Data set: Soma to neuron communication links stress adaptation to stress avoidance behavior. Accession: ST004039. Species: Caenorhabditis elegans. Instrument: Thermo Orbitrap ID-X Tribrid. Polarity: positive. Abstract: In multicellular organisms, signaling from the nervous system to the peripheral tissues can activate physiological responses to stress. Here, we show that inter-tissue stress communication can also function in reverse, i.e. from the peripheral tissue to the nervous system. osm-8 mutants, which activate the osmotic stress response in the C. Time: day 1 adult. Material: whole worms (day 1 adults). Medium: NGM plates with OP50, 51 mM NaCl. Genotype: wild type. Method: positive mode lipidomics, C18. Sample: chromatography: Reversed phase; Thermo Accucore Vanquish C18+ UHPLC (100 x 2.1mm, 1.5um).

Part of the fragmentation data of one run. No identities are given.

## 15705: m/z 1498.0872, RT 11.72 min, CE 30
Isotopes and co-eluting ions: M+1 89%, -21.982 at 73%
184.0729 1000, 670.9188 104, 549.6970 101, 642.3962 99, 976.5569 95

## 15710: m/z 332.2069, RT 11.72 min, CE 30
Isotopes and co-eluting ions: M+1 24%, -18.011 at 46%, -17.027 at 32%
88.1121 1000, 112.5421 866, 171.9986 837, 69.6271 751

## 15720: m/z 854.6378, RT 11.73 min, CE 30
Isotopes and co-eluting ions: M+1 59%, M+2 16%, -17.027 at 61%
184.0732 1000, 796.5827 72, 309.2100 19, 167.9876 17, 450.6684 15, 531.0782 15, 137.8651 14

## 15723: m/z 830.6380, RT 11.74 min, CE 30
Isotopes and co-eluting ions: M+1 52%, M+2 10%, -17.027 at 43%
647.5010 1000, 184.0731 864, 146.9815 641, 771.5003 261, 648.5044 125, 341.3044 101, 625.5173 81, 603.5217 68, 487.2280 65, 184.0932 61

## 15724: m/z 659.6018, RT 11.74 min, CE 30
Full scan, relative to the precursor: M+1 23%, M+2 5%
113.0599 1000, 173.0810 681, 89.0597 523, 149.8755 434, 581.1736 423, 387.8749 419, 619.8152 412

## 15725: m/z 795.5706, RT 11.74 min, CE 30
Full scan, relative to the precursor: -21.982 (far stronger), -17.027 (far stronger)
184.0733 1000, 86.0963 35, 124.9996 18

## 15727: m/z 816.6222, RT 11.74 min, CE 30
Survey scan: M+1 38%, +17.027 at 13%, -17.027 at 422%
184.0726 1000, 86.0967 123, 594.3583 122, 225.9762 116

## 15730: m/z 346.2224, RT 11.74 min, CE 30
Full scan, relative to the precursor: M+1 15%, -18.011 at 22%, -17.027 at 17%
97.0645 1000, 53.3907 924, 178.1633 864, 243.1827 820

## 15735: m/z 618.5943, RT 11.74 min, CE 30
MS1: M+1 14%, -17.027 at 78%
220.2378 1000, 304.1394 954, 490.0726 909, 443.8572 828, 197.9346 793

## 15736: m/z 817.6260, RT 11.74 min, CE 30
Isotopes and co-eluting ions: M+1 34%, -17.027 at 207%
635.5005 1000, 146.9815 672, 759.4875 310, 86.0964 217, 613.5201 215, 184.0741 127, 217.1444 49, 372.2573 46, 95.1158 45, 422.1862 45

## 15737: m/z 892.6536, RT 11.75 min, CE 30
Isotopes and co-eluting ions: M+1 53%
184.0732 1000, 211.9817 43, 530.8609 42, 143.9629 41, 242.0813 40, 99.9348 38, 279.9693 36

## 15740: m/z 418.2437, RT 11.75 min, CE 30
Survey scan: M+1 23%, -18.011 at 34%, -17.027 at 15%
74.0681 1000, 196.0281 968, 340.1876 958, 64.9193 877

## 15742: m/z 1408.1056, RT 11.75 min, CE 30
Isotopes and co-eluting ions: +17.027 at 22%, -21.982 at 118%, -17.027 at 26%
184.0735 1000, 1114.3970 140, 294.5028 127, 162.0814 119

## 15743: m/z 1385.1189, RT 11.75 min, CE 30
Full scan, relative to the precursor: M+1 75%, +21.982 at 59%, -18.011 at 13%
184.0734 1000, 599.9320 292

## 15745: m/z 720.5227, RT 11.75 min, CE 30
184.0732 1000, 86.0964 23, 117.0545 13, 131.0860 12, 124.9997 10

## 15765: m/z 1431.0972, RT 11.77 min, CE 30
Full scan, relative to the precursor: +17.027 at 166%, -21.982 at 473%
818.5666 1000, 635.5029 995, 759.4880 610, 843.0135 288, 357.1921 285, 184.0735 256, 328.6628 251, 427.0855 244

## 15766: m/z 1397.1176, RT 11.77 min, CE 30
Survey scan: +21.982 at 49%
184.0738 1000, 664.0695 396, 596.4495 354, 501.4706 353, 547.5873 320, 286.2697 318, 163.9878 313, 353.1686 305

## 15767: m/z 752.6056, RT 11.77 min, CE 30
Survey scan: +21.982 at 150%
184.0733 1000, 86.0963 26, 124.9996 14

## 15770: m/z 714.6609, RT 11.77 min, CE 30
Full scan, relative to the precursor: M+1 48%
102.1274 1000, 131.3200 105, 153.7800 100, 421.6194 99

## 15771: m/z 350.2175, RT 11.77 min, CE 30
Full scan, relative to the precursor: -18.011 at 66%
107.5907 1000, 178.3754 924, 205.0047 920, 52.0838 906, 131.7039 859, 166.9550 854, 51.6769 823

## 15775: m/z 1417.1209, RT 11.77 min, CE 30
684.8471 1000, 182.1063 890, 165.2683 876, 178.6456 800, 633.2750 778

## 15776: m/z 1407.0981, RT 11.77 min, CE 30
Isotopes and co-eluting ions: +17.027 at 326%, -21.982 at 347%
1247.2252 1000, 228.3029 984, 292.8427 964

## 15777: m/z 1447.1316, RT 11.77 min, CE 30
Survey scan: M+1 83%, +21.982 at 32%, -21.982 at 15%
184.0737 1000, 244.2930 234, 234.2539 219

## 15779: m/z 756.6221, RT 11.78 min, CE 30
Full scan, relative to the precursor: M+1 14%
184.0732 1000, 185.0766 320, 186.0776 218, 86.0963 32, 124.9997 22, 756.6202 21, 187.0805 18, 615.5209 14, 104.1070 11

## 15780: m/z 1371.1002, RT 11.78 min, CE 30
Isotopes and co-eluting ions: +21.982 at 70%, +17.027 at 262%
184.0733 1000, 269.9318 587, 620.2404 521, 689.9399 503

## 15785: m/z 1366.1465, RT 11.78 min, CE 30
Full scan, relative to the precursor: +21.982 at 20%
184.0732 1000, 753.6176 102, 1208.1689 70, 144.5456 66

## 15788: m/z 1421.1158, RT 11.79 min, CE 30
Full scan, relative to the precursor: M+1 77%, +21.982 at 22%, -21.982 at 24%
184.0732 1000, 346.2365 142, 859.0682 139, 508.7789 132

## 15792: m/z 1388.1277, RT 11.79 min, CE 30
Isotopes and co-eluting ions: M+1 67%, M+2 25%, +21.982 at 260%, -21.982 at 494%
592.5278 1000, 775.5910 998, 716.5164 905, 146.9819 766, 570.5510 289, 382.9116 167, 1264.7920 150, 1209.0857 134

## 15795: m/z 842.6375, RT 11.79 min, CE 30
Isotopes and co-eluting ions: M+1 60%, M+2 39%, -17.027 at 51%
184.0729 1000, 491.6633 86, 621.9890 85, 207.7586 78

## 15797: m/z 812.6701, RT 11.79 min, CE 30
184.0732 1000, 185.0766 239, 186.0778 104, 86.0964 33, 124.9999 21

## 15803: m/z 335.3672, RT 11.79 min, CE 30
291.5735 1000, 185.0757 989, 62.4064 974, 58.7689 909, 58.9219 891, 95.2839 850

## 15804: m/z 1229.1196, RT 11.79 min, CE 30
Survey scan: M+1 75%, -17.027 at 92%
258.1893 1000, 130.5166 837, 222.9560 809, 214.0305 798

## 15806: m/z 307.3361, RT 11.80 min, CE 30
59.2977 1000, 125.0036 846

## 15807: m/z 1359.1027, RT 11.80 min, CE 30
184.0732 1000, 616.7737 568, 784.1663 552, 467.6737 503

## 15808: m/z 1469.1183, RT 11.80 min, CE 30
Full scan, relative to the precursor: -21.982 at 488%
184.0731 1000, 673.5167 241, 753.6270 132, 269.5646 87, 183.6034 82

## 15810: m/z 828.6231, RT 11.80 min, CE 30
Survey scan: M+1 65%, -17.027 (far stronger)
601.5168 1000, 184.0739 409, 170.0582 252, 95.0862 171, 474.0930 144, 143.9078 139, 163.1137 137, 409.6674 126, 89.0211 122

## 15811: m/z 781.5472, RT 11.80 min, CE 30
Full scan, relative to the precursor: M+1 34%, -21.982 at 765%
184.0726 1000, 640.5345 776, 613.5210 529, 355.3123 449, 639.5305 411, 95.0858 231, 170.0590 212, 354.3116 190, 351.3419 188

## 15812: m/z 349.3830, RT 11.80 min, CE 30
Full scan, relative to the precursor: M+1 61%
64.0555 1000, 70.2869 1000, 65.0999 868, 144.9953 866, 65.1044 854

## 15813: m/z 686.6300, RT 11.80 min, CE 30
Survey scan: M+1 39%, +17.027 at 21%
74.0964 1000, 465.3030 204, 126.0907 183, 159.0798 176

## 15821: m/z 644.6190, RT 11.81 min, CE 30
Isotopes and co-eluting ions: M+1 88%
133.0858 1000, 89.0596 833, 125.0794 418

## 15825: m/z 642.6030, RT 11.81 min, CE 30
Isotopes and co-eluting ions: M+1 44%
74.9945 1000, 77.0498 834

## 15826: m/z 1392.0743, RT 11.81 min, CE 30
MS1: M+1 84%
284.1523 1000, 310.7517 975

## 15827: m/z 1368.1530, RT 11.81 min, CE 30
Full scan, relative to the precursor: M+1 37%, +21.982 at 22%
184.0737 1000, 928.4521 418, 951.4441 381, 610.5692 362

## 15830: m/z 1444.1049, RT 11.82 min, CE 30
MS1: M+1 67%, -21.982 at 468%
184.0733 1000, 647.5009 280, 648.5015 196, 831.5652 190, 1430.7668 156

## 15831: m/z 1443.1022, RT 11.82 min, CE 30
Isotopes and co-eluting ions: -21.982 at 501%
184.0729 1000, 647.5020 272, 830.5739 182, 753.6068 152, 771.4901 111, 446.3646 109

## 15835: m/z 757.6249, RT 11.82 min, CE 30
184.0732 1000, 185.0766 180, 186.0777 171, 86.0964 35, 187.0813 29, 124.9999 18, 616.5256 18

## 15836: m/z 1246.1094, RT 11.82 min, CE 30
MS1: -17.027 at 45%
132.1362 1000, 368.0007 934, 714.0963 930, 165.5985 913

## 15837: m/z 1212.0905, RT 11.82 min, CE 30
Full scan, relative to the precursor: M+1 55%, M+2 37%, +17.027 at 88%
973.1870 1000, 146.1992 905, 505.0995 898, 140.6291 885, 418.2815 836, 229.3741 795

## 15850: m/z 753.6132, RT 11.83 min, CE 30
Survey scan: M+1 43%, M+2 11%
184.0733 1000, 86.0962 24, 753.6127 20, 124.9997 13, 185.0766 11

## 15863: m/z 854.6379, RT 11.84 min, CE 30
184.0730 1000, 791.5195 114, 475.6531 89, 146.0018 89, 666.9649 88, 310.8440 86

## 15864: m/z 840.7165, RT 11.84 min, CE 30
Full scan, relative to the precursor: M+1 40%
184.0731 1000, 808.1450 323, 109.2600 313, 102.3183 309, 157.1988 290, 183.2628 281, 101.1656 278

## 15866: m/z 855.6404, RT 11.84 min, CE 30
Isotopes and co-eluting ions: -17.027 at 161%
673.5181 1000, 184.0731 838, 146.9821 421, 797.5191 298, 537.4675 165, 645.7787 163, 176.8394 161, 396.9223 153

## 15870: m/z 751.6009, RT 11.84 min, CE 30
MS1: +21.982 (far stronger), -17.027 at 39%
184.0732 1000, 86.0963 25, 124.9996 12

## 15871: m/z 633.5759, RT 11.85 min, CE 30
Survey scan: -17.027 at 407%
161.6671 1000, 157.5146 977, 125.1849 916, 284.8325 842, 202.0005 842

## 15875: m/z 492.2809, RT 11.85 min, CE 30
307.0466 1000, 96.5551 824, 52.4792 764, 103.3227 690, 149.7867 635

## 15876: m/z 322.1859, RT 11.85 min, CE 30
250.6402 1000, 66.6160 916, 180.2334 867, 100.3147 845, 154.1121 832, 76.2987 810

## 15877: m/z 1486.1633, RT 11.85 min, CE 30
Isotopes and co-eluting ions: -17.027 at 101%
184.0733 1000, 185.0774 80, 753.6110 69, 918.7443 38, 268.9465 36, 167.1052 36

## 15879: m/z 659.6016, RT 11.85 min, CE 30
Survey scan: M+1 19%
265.2375 1000, 394.7993 952, 455.1866 934, 103.0181 881, 96.9890 834

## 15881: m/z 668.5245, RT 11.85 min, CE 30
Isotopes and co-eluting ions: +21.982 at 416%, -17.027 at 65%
483.1684 1000, 600.5135 935, 190.0576 932

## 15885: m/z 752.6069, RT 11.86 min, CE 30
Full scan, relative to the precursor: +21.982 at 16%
184.0734 1000, 86.0963 27, 124.9995 14

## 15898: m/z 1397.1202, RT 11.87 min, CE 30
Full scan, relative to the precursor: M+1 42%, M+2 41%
184.0728 1000, 957.6829 712, 158.8926 672, 466.9444 652, 217.0145 594, 198.9544 566

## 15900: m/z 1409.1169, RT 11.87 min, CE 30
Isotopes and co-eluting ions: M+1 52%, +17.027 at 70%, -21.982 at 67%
258.1463 1000, 194.7895 895, 1150.9536 859, 597.3249 836, 279.0800 808, 864.6337 784, 559.4030 765, 194.0440 756, 784.2746 755, 181.8747 742

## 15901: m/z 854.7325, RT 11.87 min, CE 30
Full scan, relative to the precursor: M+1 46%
184.0730 1000, 506.0512 156, 809.8332 155, 595.7016 143, 109.9793 142, 156.0645 141, 462.2574 139, 126.1524 126

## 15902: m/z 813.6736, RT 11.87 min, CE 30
184.0732 1000, 185.0767 312, 186.0778 194, 86.0963 31, 125.0001 22, 184.0428 16, 187.0800 15, 130.9683 11, 115.9448 11

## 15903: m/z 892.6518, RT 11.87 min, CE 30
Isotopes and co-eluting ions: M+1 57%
184.0732 1000, 417.8616 119, 93.6693 114

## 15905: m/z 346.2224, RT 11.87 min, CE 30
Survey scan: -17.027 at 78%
68.1569 1000, 170.8205 937, 245.5306 929, 121.7940 921, 128.8147 877, 57.6117 870, 155.4458 824, 53.9724 693, 148.9172 689

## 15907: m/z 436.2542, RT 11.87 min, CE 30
149.0240 1000, 112.2511 831, 156.7881 815, 189.8936 778

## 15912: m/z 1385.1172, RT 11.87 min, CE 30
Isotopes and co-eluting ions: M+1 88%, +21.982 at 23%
204.3113 1000, 1198.2188 837, 269.2011 830, 444.5649 772

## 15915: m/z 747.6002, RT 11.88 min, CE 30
184.0732 1000, 185.0765 136, 86.0962 24, 124.9995 17

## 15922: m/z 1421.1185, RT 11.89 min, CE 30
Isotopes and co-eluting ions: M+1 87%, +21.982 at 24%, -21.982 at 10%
184.0735 1000, 172.3385 548

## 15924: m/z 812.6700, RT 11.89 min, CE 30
184.0732 1000, 185.0766 230, 186.0778 99, 86.0962 36, 124.9998 20

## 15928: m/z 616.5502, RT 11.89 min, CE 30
552.2764 1000, 432.7043 843, 99.0591 785, 90.0922 774

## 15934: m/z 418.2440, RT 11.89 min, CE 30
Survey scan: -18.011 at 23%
150.0431 1000, 277.4119 835, 53.5424 768, 74.7503 739, 171.5698 696, 88.7606 644, 127.6401 631, 60.8196 621

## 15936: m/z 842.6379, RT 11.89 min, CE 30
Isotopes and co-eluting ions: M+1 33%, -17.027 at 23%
184.0731 1000, 784.5726 83, 170.8550 69, 171.1432 60

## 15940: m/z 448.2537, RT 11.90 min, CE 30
88.1121 1000, 279.2555 663, 64.9163 611, 79.1499 587

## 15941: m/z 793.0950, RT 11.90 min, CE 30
184.0731 1000, 146.9818 148, 86.0966 103, 651.5338 95, 162.9557 74, 262.1924 50, 85.8728 47, 286.2703 43, 313.3497 40

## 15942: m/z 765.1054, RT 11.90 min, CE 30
184.0733 1000, 146.9818 333, 592.5294 243, 623.4952 138, 231.8026 120, 242.0652 118, 512.6897 117, 83.0108 115, 86.0967 110, 739.2728 108

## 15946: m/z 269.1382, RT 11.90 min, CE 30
101.2476 1000, 244.3522 973

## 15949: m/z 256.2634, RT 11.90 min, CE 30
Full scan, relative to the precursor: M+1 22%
256.2632 1000, 63.1534 156, 66.3095 154, 154.0752 145

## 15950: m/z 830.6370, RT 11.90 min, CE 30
647.5009 1000, 146.9816 519, 771.4940 281, 184.0731 260, 648.5004 142, 625.5225 88, 341.3060 71, 487.2234 44, 772.4889 39, 95.0855 37

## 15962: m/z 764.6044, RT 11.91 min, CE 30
184.0736 1000, 146.9812 201, 623.5028 154, 592.5276 134, 555.6611 125, 543.2121 120

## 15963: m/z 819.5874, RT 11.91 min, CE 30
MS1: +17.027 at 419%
184.0732 1000, 603.5370 372, 636.5049 206, 146.9823 163, 154.1234 111, 175.8417 104, 741.1884 100, 581.8108 100, 239.8082 99, 638.1608 98

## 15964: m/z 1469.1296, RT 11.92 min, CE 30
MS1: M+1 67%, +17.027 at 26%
184.0730 1000, 753.6134 152, 613.5297 63, 1091.5928 55, 253.2329 51, 798.7838 49, 618.8458 45

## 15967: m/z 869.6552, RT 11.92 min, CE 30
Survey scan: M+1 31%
184.0731 1000, 185.0768 97, 300.0130 60, 811.5922 58, 562.1818 40, 511.3824 39, 641.8142 36

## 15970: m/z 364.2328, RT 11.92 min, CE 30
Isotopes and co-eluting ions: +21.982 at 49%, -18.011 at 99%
51.4775 1000, 88.4024 834, 136.2614 827, 59.7732 754, 54.5036 737

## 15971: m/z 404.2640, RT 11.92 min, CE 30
189.1429 1000, 296.7229 999, 96.0693 977, 50.9800 953, 136.1611 900

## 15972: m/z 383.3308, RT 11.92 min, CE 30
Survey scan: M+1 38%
383.3318 1000, 161.0966 380, 262.8259 298, 84.0436 293, 244.7649 291

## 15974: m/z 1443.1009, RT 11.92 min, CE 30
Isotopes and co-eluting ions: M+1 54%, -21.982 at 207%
184.0729 1000, 399.4416 456

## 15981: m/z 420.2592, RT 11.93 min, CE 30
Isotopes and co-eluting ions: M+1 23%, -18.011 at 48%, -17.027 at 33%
83.8197 1000, 57.8169 906, 50.9369 905, 90.2877 835, 161.2549 785

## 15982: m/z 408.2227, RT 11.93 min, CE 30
89.0591 1000, 393.0570 996, 279.3401 931, 149.0411 882, 108.9253 869, 101.9646 837

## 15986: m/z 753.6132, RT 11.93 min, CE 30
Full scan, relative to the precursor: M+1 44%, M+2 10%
184.0733 1000, 86.0962 25, 753.6114 18, 185.0763 14, 613.5204 13, 124.9995 12

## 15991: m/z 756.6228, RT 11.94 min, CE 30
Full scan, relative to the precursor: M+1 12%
184.0731 1000, 185.0766 302, 615.5251 245, 186.0775 232, 614.5210 65, 86.0964 42, 601.5193 35, 187.0820 32, 95.0854 26, 83.0854 21

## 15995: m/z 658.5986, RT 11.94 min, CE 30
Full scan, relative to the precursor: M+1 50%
133.0863 1000, 89.0594 654, 124.9204 344, 89.0662 321, 157.1800 319, 168.2073 312

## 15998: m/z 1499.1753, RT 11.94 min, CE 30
184.0732 1000, 746.5751 58, 753.6134 51, 152.1591 13, 1119.2887 12, 323.1325 12

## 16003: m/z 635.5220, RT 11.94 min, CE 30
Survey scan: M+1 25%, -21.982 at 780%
635.5252 1000, 153.4473 232, 173.1101 225, 226.2951 217, 67.8601 195, 303.1446 189

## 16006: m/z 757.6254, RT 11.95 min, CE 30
184.0731 1000, 185.0764 126, 186.0786 106, 616.5256 70, 615.5332 46, 602.5163 44, 86.0965 32, 600.1040 27, 147.8931 25, 126.1692 24

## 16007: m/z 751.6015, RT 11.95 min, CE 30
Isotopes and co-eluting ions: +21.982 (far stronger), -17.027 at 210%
184.0732 1000, 86.0962 30, 124.9994 10

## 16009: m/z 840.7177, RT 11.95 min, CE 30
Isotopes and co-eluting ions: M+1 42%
184.0728 1000, 428.7979 710, 102.9052 592, 476.2535 552

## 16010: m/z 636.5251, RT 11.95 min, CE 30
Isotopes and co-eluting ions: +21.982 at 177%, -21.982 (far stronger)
636.5345 1000, 424.9743 901, 120.1029 809, 629.1304 789

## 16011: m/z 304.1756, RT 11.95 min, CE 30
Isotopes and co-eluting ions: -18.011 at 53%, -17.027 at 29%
164.9648 1000, 201.1187 958, 107.2320 945, 133.7618 933, 212.4605 848, 56.2288 837
